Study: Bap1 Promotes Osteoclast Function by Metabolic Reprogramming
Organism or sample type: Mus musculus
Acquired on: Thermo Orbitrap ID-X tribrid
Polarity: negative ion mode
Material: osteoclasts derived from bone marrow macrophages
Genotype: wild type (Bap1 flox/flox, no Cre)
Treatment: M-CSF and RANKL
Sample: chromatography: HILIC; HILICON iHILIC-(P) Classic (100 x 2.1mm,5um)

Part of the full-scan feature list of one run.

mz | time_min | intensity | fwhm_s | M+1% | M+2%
173.497 | 9.71 | 4.2e3 | 36 | - | -
147.030 | 9.75 | 3.4e3 | 29 | - | -
156.950 | 9.75 | 3.1e3 | 52 | - | -
135.945 | 9.75 | 2.2e3 | 36 | - | -
95.980 | 9.78 | 8.2e3 | 12 | - | -
156.942 | 9.78 | 2.1e3 | 29 | - | -
153.067 | 9.78 | 1.6e3 | 46 | - | -
196.976 | 9.81 | 4.7e3 | 12 | - | -
160.025 | 9.81 | 2.2e3 | 103 | - | -
87.009 | 9.84 | 1.7e4 | 21 | - | -
91.030 | 9.84 | 1.3e4 | 8 | - | -
115.051 | 9.84 | 1.1e4 | 15 | - | -
96.970 | 9.87 | 1.7e4 | 17 | - | -
116.035 | 9.87 | 1.6e4 | 12 | - | -
91.040 | 9.87 | 1.3e4 | 27 | - | -
330.911 | 9.87 | 3.6e3 | 84 | - | -
178.915 | 9.87 | 2.8e3 | 17 | - | -
358.838 | 9.87 | 1.9e3 | 33 | - | -
89.025 | 9.91 | 3.3e4 | 19 | - | -
83.025 | 9.91 | 3.2e4 | 15 | - | -
88.041 | 9.91 | 2.5e4 | 10 | 3 | -
123.902 | 9.91 | 1.6e4 | 17 | - | -
87.009 | 9.91 | 1.5e4 | 6 | - | -
95.980 | 9.91 | 9.7e3 | 38 | - | -
327.840 | 9.91 | 6.5e3 | 31 | - | -
92.025 | 9.91 | 5.4e3 | 46 | - | -
147.030 | 9.91 | 4.8e3 | 17 | - | -
90.971 | 9.91 | 4.3e3 | 135 | - | -
258.913 | 9.91 | 3.2e3 | 46 | - | -
317.860 | 9.91 | 2.9e3 | 27 | - | -
256.906 | 9.91 | 2.5e3 | 29 | - | -
274.916 | 9.91 | 2.0e3 | 15 | - | -
572.812 | 9.91 | 1.7e3 | 19 | - | -
74.025 | 9.94 | 2.2e4 | 17 | - | -
372.903 | 9.94 | 1.5e4 | 48 | - | -
101.024 | 9.94 | 1.4e4 | 10 | - | -
82.041 | 9.94 | 9.3e3 | 15 | - | -
97.041 | 9.94 | 9.1e3 | 27 | - | -
548.868 | 9.94 | 5.1e3 | 46 | - | -
174.962 | 9.94 | 4.1e3 | 54 | - | -
